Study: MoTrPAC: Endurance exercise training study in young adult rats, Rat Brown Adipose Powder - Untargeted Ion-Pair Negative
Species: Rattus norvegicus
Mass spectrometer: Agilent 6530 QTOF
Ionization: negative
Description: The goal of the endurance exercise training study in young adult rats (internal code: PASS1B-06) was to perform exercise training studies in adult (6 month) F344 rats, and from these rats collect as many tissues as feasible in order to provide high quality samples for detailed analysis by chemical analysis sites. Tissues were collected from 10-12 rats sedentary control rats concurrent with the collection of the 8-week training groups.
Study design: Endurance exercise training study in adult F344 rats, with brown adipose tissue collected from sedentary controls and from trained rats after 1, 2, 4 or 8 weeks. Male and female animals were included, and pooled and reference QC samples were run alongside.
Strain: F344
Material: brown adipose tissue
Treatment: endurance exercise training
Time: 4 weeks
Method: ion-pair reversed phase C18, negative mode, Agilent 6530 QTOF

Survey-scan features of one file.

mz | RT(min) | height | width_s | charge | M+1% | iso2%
824.059 | 13.67 | 2.3e3 | 43 | - | - | -
362.159 | 13.69 | 8.7e3 | 5 | - | - | -
359.184 | 13.69 | 4.1e3 | 4 | - | - | -
658.041 | 13.69 | 3.9e3 | 51 | - | - | -
742.046 | 13.69 | 3.2e3 | 28 | - | - | -
798.051 | 13.69 | 2.8e3 | 23 | - | - | -
816.054 | 13.69 | 2.6e3 | 32 | - | - | -
598.023 | 13.69 | 2.4e3 | 13 | - | - | -
652.024 | 13.69 | 2.2e3 | 22 | - | - | -
1081.719 | 13.70 | 8.0e3 | 52 | - | - | -
702.039 | 13.70 | 3.3e3 | 16 | - | - | -
706.044 | 13.70 | 3.1e3 | 57 | - | - | -
762.043 | 13.70 | 2.8e3 | 4 | - | - | -
674.045 | 13.72 | 3.2e3 | 11 | - | - | -
810.054 | 13.72 | 2.4e3 | 34 | - | - | -
794.048 | 13.72 | 2.3e3 | 20 | - | - | -
808.056 | 13.72 | 2.3e3 | 28 | - | - | -
638.026 | 13.72 | 2.3e3 | 18 | - | - | -
708.041 | 13.74 | 3.7e3 | 46 | - | - | -
772.051 | 13.74 | 2.7e3 | 35 | - | - | -
802.053 | 13.74 | 2.5e3 | 17 | - | - | -
822.059 | 13.74 | 2.5e3 | 43 | - | - | -
513.004 | 13.74 | 2.5e3 | 17 | - | - | -
818.058 | 13.74 | 2.4e3 | 42 | - | - | -
531.007 | 13.74 | 2.4e3 | 9 | - | - | -
812.037 | 13.74 | 2.2e3 | 16 | - | - | -
851.053 | 13.74 | 2.2e3 | 9 | - | - | -
537.343 | 13.75 | 9.0e3 | 6 | 1 | 40 | -
661.021 | 13.75 | 4.1e3 | 15 | - | - | -
780.057 | 13.75 | 2.6e3 | 17 | - | - | -
834.064 | 13.75 | 2.2e3 | 5 | - | - | -
918.227 | 13.77 | 4.1e3 | 8 | 1 | 34 | -
583.014 | 13.77 | 3.4e3 | 16 | - | - | -
589.014 | 13.77 | 3.1e3 | 20 | - | - | -
700.030 | 13.77 | 2.8e3 | 11 | - | - | -
746.047 | 13.77 | 2.8e3 | 12 | - | - | -
545.008 | 13.77 | 2.7e3 | 14 | - | - | -
614.019 | 13.77 | 2.6e3 | 18 | - | - | -
62.988 | 13.77 | 2.5e3 | 20 | - | - | -
790.046 | 13.77 | 2.4e3 | 10 | - | - | -
836.060 | 13.77 | 2.4e3 | 37 | - | - | -
838.543 | 13.79 | 8.8e3 | 5 | 1 | 50 | -
796.496 | 13.79 | 5.9e3 | 4 | 1 | 44 | -
525.342 | 13.79 | 5.7e3 | 4 | 1 | 32 | -
141.017 | 13.79 | 5.3e3 | 9 | - | - | -
687.019 | 13.79 | 5.1e3 | 15 | - | - | -
515.314 | 13.79 | 4.7e3 | 5 | - | - | -
782.480 | 13.79 | 4.2e3 | 5 | 1 | 39 | -
925.647 | 13.79 | 2.6e3 | 4 | - | - | -
790.054 | 13.79 | 2.6e3 | 34 | - | - | -
768.059 | 13.79 | 2.3e3 | 17 | - | - | -
445.303 | 13.79 | 2.2e3 | 7 | - | - | -
868.065 | 13.80 | 4.8e3 | 51 | - | - | -
621.360 | 13.80 | 3.8e3 | 4 | - | - | -
712.411 | 13.80 | 3.1e3 | 8 | - | - | -
664.028 | 13.80 | 3.1e3 | 17 | - | - | -
771.042 | 13.80 | 2.8e3 | 11 | - | - | -
804.525 | 13.80 | 2.3e3 | 4 | - | - | -
826.053 | 13.80 | 2.2e3 | 14 | - | - | -
644.028 | 13.80 | 2.2e3 | 13 | - | - | -
523.003 | 13.80 | 2.2e3 | 11 | - | - | -
323.186 | 13.82 | 4.7e3 | 5 | - | - | -
964.269 | 13.84 | 3.9e3 | 7 | 1 | 50 | -
587.012 | 13.84 | 3.4e3 | 5 | - | - | -
607.014 | 13.84 | 2.9e3 | 14 | - | - | -
804.056 | 13.84 | 2.9e3 | 44 | - | - | -
572.311 | 13.84 | 2.8e3 | 16 | - | - | -
806.059 | 13.84 | 2.7e3 | 13 | - | - | -
834.053 | 13.84 | 2.6e3 | 11 | - | - | -
716.032 | 13.84 | 2.2e3 | 13 | - | - | -
788.050 | 13.84 | 2.2e3 | 16 | - | - | -
988.269 | 13.85 | 4.3e3 | 7 | 1 | 48 | -
953.044 | 13.85 | 4.1e3 | 58 | - | - | -
617.010 | 13.85 | 3.0e3 | 13 | - | - | -
611.017 | 13.85 | 2.6e3 | 9 | - | - | -
612.025 | 13.85 | 2.3e3 | 11 | - | - | -
815.050 | 13.85 | 2.2e3 | 8 | - | - | -
557.004 | 13.85 | 2.2e3 | 10 | - | - | -
733.034 | 13.87 | 3.6e3 | 8 | - | - | -
1123.003 | 13.87 | 3.5e3 | 55 | - | - | -
662.030 | 13.87 | 2.6e3 | 10 | - | - | -
776.043 | 13.87 | 2.6e3 | 9 | - | - | -
493.328 | 13.87 | 2.2e3 | 7 | - | - | -
911.763 | 13.89 | 1.1e4 | 13 | - | - | -
231.943 | 13.89 | 8.4e3 | 79 | - | - | -
514.238 | 13.89 | 4.9e3 | 5 | - | - | -
514.361 | 13.89 | 3.1e3 | 4 | - | - | -
826.033 | 13.89 | 2.5e3 | 10 | - | - | -
754.044 | 13.89 | 2.2e3 | 8 | - | - | -
1166.695 | 13.90 | 7.4e3 | 11 | - | - | -
684.192 | 13.90 | 4.8e3 | 5 | - | - | -
223.170 | 13.90 | 4.5e3 | 5 | - | - | -
854.145 | 13.90 | 3.0e3 | 4 | - | - | -
939.122 | 13.90 | 2.7e3 | 5 | - | - | -
714.030 | 13.90 | 2.7e3 | 7 | - | - | -
1194.059 | 13.90 | 2.6e3 | 8 | - | - | -
1081.718 | 13.92 | 8.4e3 | 12 | - | - | -
426.260 | 13.92 | 4.4e3 | 7 | - | - | -
475.284 | 13.92 | 4.1e3 | 5 | - | - | -
280.159 | 13.92 | 4.0e3 | 46 | - | - | -
769.170 | 13.92 | 3.4e3 | 4 | - | - | -
711.028 | 13.92 | 2.8e3 | 6 | - | - | -
1109.065 | 13.92 | 2.8e3 | 10 | - | - | -
595.004 | 13.92 | 2.5e3 | 8 | - | - | -
627.010 | 13.92 | 2.5e3 | 6 | - | - | -
996.741 | 13.94 | 9.7e3 | 12 | - | - | -
1038.021 | 13.94 | 3.9e3 | 40 | - | - | -
675.023 | 13.94 | 3.1e3 | 7 | - | - | -
655.012 | 13.94 | 2.9e3 | 5 | - | - | -
633.014 | 13.94 | 2.7e3 | 8 | - | - | -
731.024 | 13.94 | 2.3e3 | 7 | - | - | -
597.011 | 13.94 | 2.2e3 | 9 | - | - | -
499.286 | 13.95 | 8.2e3 | 6 | 1 | 40 | -
562.277 | 13.95 | 2.4e3 | 4 | - | - | -
498.289 | 13.97 | 6.3e3 | 4 | - | - | -
490.238 | 13.97 | 6.1e3 | 4 | - | - | -
660.192 | 13.97 | 4.7e3 | 4 | - | - | -
745.170 | 13.97 | 4.4e3 | 4 | - | - | -
830.147 | 13.97 | 3.7e3 | 4 | - | - | -
1000.098 | 13.97 | 3.4e3 | 4 | - | - | -
484.276 | 13.97 | 3.4e3 | 13 | - | - | -
199.170 | 13.97 | 3.2e3 | 4 | - | - | -
915.123 | 13.97 | 3.0e3 | 4 | - | - | -
472.256 | 13.97 | 2.5e3 | 27 | - | - | -
391.289 | 13.97 | 2.4e3 | 25 | - | - | -
1067.043 | 13.97 | 2.4e3 | 10 | - | - | -
473.219 | 13.99 | 3.7e3 | 12 | - | - | -
1085.069 | 13.99 | 3.7e3 | 5 | 1 | 44 | -
1170.065 | 13.99 | 2.8e3 | 5 | - | - | -
352.245 | 13.99 | 2.6e3 | 68 | - | - | -
1069.048 | 13.99 | 2.5e3 | 6 | - | - | -
1151.053 | 13.99 | 2.4e3 | 7 | - | - | -
1101.053 | 13.99 | 2.3e3 | 11 | - | - | -
1113.057 | 13.99 | 2.3e3 | 11 | - | - | -
1185.060 | 13.99 | 2.2e3 | 10 | - | - | -
1121.059 | 13.99 | 2.2e3 | 11 | - | - | -
1055.045 | 13.99 | 2.2e3 | 11 | - | - | -
1117.051 | 13.99 | 2.2e3 | 12 | - | - | -
1153.055 | 14.00 | 2.5e3 | 14 | - | - | -
1166.656 | 14.04 | 7.8e3 | 7 | - | - | -
316.910 | 14.04 | 7.5e3 | 7 | - | - | -
280.149 | 14.04 | 3.4e3 | 7 | - | - | -
328.187 | 14.04 | 2.9e3 | 7 | - | - | -
536.263 | 14.04 | 2.8e3 | 4 | - | - | -
473.202 | 14.04 | 2.5e3 | 7 | - | - | -
996.707 | 14.05 | 1.1e4 | 7 | - | - | -
231.935 | 14.05 | 7.4e3 | 7 | - | - | -
171.133 | 14.05 | 2.5e3 | 4 | - | - | -
581.245 | 14.07 | 3.0e3 | 5 | - | - | -
1169.015 | 14.07 | 2.8e3 | 14 | - | - | -
1075.008 | 14.07 | 2.4e3 | 7 | - | - | -
1019.010 | 14.07 | 2.4e3 | 7 | - | - | -
1002.996 | 14.07 | 2.4e3 | 38 | - | - | -
979.984 | 14.09 | 8.4e3 | 7 | 1 | 37 | -
868.034 | 14.09 | 4.2e3 | 7 | - | - | -
1173.018 | 14.09 | 3.0e3 | 7 | - | - | -
1165.021 | 14.09 | 2.7e3 | 7 | - | - | -
1083.015 | 14.09 | 2.7e3 | 7 | 1 | 72 | 105
1115.018 | 14.09 | 2.7e3 | 6 | 1 | 60 | -
115.917 | 14.09 | 2.7e3 | 55 | - | - | -
1175.021 | 14.09 | 2.6e3 | 7 | - | - | -
1103.013 | 14.09 | 2.6e3 | 13 | - | - | -
126.986 | 14.09 | 2.6e3 | 19 | - | - | -
1069.008 | 14.09 | 2.4e3 | 7 | - | - | -
402.284 | 14.09 | 2.4e3 | 7 | - | - | -
1071.012 | 14.09 | 2.3e3 | 7 | - | - | -
1055.011 | 14.09 | 2.3e3 | 7 | - | - | -
1009.008 | 14.09 | 2.2e3 | 7 | - | - | -
1081.682 | 14.12 | 1.1e4 | 7 | - | - | -
389.295 | 14.12 | 3.9e3 | 7 | - | - | -
1181.021 | 14.12 | 3.1e3 | 7 | - | - | -
1131.013 | 14.12 | 2.9e3 | 16 | - | - | -
1185.023 | 14.12 | 2.9e3 | 7 | - | - | -
1189.020 | 14.12 | 2.8e3 | 7 | - | - | -
1056.999 | 14.12 | 2.8e3 | 14 | - | - | -
1061.010 | 14.12 | 2.6e3 | 7 | - | - | -
496.292 | 14.12 | 2.6e3 | 7 | - | - | -
1129.024 | 14.12 | 2.5e3 | 6 | - | - | -
1041.009 | 14.12 | 2.5e3 | 7 | - | - | -
1109.011 | 14.12 | 2.5e3 | 16 | - | - | -
1023.009 | 14.12 | 2.4e3 | 7 | - | - | -
1124.019 | 14.12 | 2.4e3 | 15 | - | - | -
1047.009 | 14.12 | 2.3e3 | 7 | - | - | -
991.000 | 14.12 | 2.3e3 | 5 | - | - | -
954.014 | 14.12 | 2.3e3 | 7 | - | - | -
1093.016 | 14.12 | 2.2e3 | 7 | - | - | -
1125.011 | 14.14 | 3.4e3 | 13 | 1 | 60 | 81
1039.002 | 14.14 | 3.1e3 | 17 | - | - | -
449.315 | 14.14 | 3.1e3 | 4 | - | - | -
996.695 | 14.15 | 1.1e4 | 18 | - | - | -
868.025 | 14.15 | 3.6e3 | 31 | - | - | -
1139.008 | 14.15 | 3.1e3 | 20 | - | - | -
402.280 | 14.15 | 2.6e3 | 34 | - | - | -
988.996 | 14.15 | 2.2e3 | 12 | - | - | -
1081.668 | 14.17 | 1.0e4 | 18 | - | - | -
471.241 | 14.17 | 6.9e3 | 16 | - | - | -
952.997 | 14.17 | 5.1e3 | 19 | - | - | -
1189.001 | 14.17 | 3.3e3 | 28 | - | - | -
467.264 | 14.17 | 3.1e3 | 17 | - | - | -
1175.000 | 14.17 | 3.1e3 | 31 | - | - | -
